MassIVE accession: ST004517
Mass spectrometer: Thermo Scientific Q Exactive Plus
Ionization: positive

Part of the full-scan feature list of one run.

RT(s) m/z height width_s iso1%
712 606.804 7.8e5 4 73
712 650.831 7.6e5 3 75
712 446.312 7.6e5 6 -
712 395.264 6.7e5 6 -
712 598.292 6.4e5 4 78
712 620.305 5.9e5 4 -
713 681.357 1.9e6 5 66
713 725.383 1.4e6 4 76
713 703.370 1.4e6 4 84
713 575.373 7.6e5 2 -
713 672.844 6.1e5 4 -
713 694.857 5.6e5 4 54
714 406.353 1.9e6 5 26
714 747.396 1.2e6 3 69
714 769.409 1.1e6 3 79
714 791.422 9.8e5 3 72
714 813.434 8.2e5 4 94
714 600.294 7.7e5 6 60
714 835.448 7.6e5 3 76
714 622.307 7.0e5 6 -
714 556.268 6.3e5 5 37
714 578.281 6.1e5 5 75
714 662.393 6.0e5 6 -
714 534.255 5.2e5 4 -
714 500.380 3.1e6 9 -
714 636.354 9.8e5 5 89
714 483.353 9.3e5 9 26
714 680.713 9.0e5 3 -
714 250.178 7.5e5 6 -
714 695.055 6.9e5 3 -
714 691.149 6.9e5 5 -
714 709.731 6.5e5 3 107
714 657.876 6.3e5 3 82
714 768.767 6.1e5 3 -
714 857.963 5.7e5 3 -
714 690.899 5.7e5 3 135
714 645.357 5.7e5 4 -
714 644.320 5.6e5 5 -
714 702.406 5.4e5 4 -
714 746.432 5.3e5 6 -
714 695.723 5.3e5 4 -
715 621.678 1.2e6 5 75
715 439.357 1.2e6 3 -
715 607.003 1.1e6 5 -
715 457.368 1.1e6 3 -
715 651.029 9.8e5 6 96
715 592.326 8.8e5 5 84
715 658.130 8.8e5 8 -
715 562.977 8.6e5 5 110
715 666.039 8.5e5 5 74
715 614.103 7.8e5 4 -
715 577.652 7.7e5 3 100
715 624.859 7.5e5 3 77
715 647.374 7.5e5 3 -
715 724.740 6.7e5 3 75
715 647.123 6.4e5 4 -
715 635.863 6.1e5 6 -
715 783.442 6.0e5 3 -
715 636.116 6.0e5 3 -
715 753.756 5.8e5 4 108
715 688.345 5.4e5 6 74
715 646.873 5.4e5 7 -
715 713.415 5.3e5 4 -
715 681.048 5.2e5 3 -
716 431.316 2.4e6 5 -
716 603.097 7.4e5 2 -
716 614.354 5.8e5 6 -
716 680.142 5.5e5 3 -
716 666.333 5.3e5 5 78
716 602.846 5.2e5 4 97
718 99.014 1.2e6 9 -
718 656.023 1.0e6 3 77
718 700.049 8.3e5 5 -
718 611.996 7.3e5 5 -
718 685.040 7.1e5 4 -
718 628.604 7.0e5 3 -
718 714.725 6.8e5 5 -
718 626.672 5.4e5 3 -
718 343.295 2.5e6 3 -
718 697.408 1.2e6 5 -
718 670.699 1.2e6 3 -
718 712.910 1.1e6 6 -
718 514.359 1.0e6 8 -
718 501.383 9.5e5 8 -
718 665.384 8.9e5 8 -
718 726.420 8.4e5 7 -
718 665.020 7.6e5 3 -
718 672.380 6.5e5 4 -
718 643.367 5.9e5 7 -
718 639.359 5.5e5 5 -
719 296.256 3.0e6 3 -
719 374.199 1.1e6 3 -
719 811.483 1.1e6 4 -
719 698.145 1.1e6 6 -
719 632.459 9.8e5 3 -
719 706.417 8.9e5 4 -
719 110.522 8.6e5 13 -
719 669.388 6.9e5 6 -
719 617.850 6.1e5 3 -
720 373.274 3.7e6 2 -
720 99.012 6.6e5 8 -
720 630.364 6.2e5 4 -
720 130.522 5.6e5 11 -
720 656.382 5.2e5 10 -
721 694.400 8.6e5 9 -
721 111.522 5.7e5 7 -
722 338.217 1.8e6 4 -
722 723.410 6.3e5 4 -
722 686.639 5.6e5 4 51
722 731.419 5.5e5 5 -
723 370.205 9.8e5 5 -
723 435.312 6.0e5 3 -
724 426.306 2.1e6 5 24
724 450.379 1.3e6 3 -
724 409.280 8.6e5 5 -
725 767.458 2.3e6 3 48
725 107.086 6.3e5 6 -
725 479.338 5.9e5 4 -
725 403.321 3.4e6 3 27
725 456.368 2.8e6 2 30
725 135.080 2.3e6 6 -
725 385.310 2.1e6 2 -
725 421.331 6.9e5 2 -
726 498.364 1.1e6 6 -
726 439.357 9.0e5 2 -
727 583.255 1.1e6 2 -
727 200.996 1.1e6 21 -
727 494.405 9.4e5 2 -
727 302.215 8.7e5 2 -
728 398.182 1.8e6 3 23
728 485.268 1.1e6 2 -
728 254.248 7.6e5 2 -
728 386.290 7.4e5 3 -
728 297.185 7.2e5 3 -
728 607.301 6.0e5 9 65
728 585.288 5.1e5 8 -
730 300.290 1.9e6 2 -
731 99.014 1.6e6 11 -
732 332.316 2.1e6 3 -
732 1069.558 8.2e5 2 -
732 410.290 4.4e6 2 -
732 277.180 1.4e6 2 -
732 718.408 7.6e5 4 -
732 709.402 5.6e5 4 -
732 541.262 5.3e5 5 -
733 90.839 3.8e6 2 -
733 91.054 1.4e6 4 -
733 319.191 1.4e6 3 -
733 437.256 1.2e6 2 -
733 371.258 9.8e5 3 -
733 727.014 7.9e5 2 -
733 424.306 7.9e5 3 -
733 247.122 7.1e5 4 -
733 118.065 5.9e5 5 -
734 640.398 4.7e6 3 86
734 92.733 4.6e6 3 -
734 504.240 3.3e6 6 31
734 436.254 2.7e6 3 39
734 463.214 2.6e6 5 37
734 246.122 2.3e6 4 25
734 90.951 2.1e6 3 -
734 92.731 1.9e6 3 -
734 337.252 1.6e6 3 -
734 761.422 9.9e5 3 -
734 772.429 8.8e5 4 -
734 431.277 8.5e5 4 -
734 119.086 8.3e5 4 -
734 145.101 8.0e5 3 -
734 794.441 7.1e5 3 -
734 509.219 6.5e5 5 -
734 816.454 5.1e5 5 -
735 200.237 1.4e6 5 -
735 717.396 9.5e5 4 -
735 728.403 8.9e5 5 -
735 717.146 8.9e5 2 -
735 750.165 7.6e5 4 -
735 738.909 5.5e5 6 -
735 695.133 9.4e5 2 -
735 684.127 9.2e5 4 -
735 728.151 8.6e5 4 -
735 684.377 8.5e5 3 -
735 706.390 7.5e5 5 -
735 695.383 6.8e5 5 -
736 256.264 2.3e6 3 -
736 847.456 1.1e6 2 -
736 662.114 8.2e5 4 -
736 651.106 8.2e5 3 -
736 698.628 7.4e5 2 -
737 803.429 1.3e6 5 -
737 832.445 8.1e5 3 114
737 818.106 8.0e5 3 110
737 676.614 7.7e5 4 -
737 803.764 7.6e5 2 -
737 424.290 6.9e5 5 -
738 759.069 1.1e6 3 90
738 773.744 1.0e6 3 137
738 788.419 7.3e5 5 168
738 121.065 5.1e5 3 -
739 729.719 1.6e6 3 98
739 715.043 1.6e6 3 86
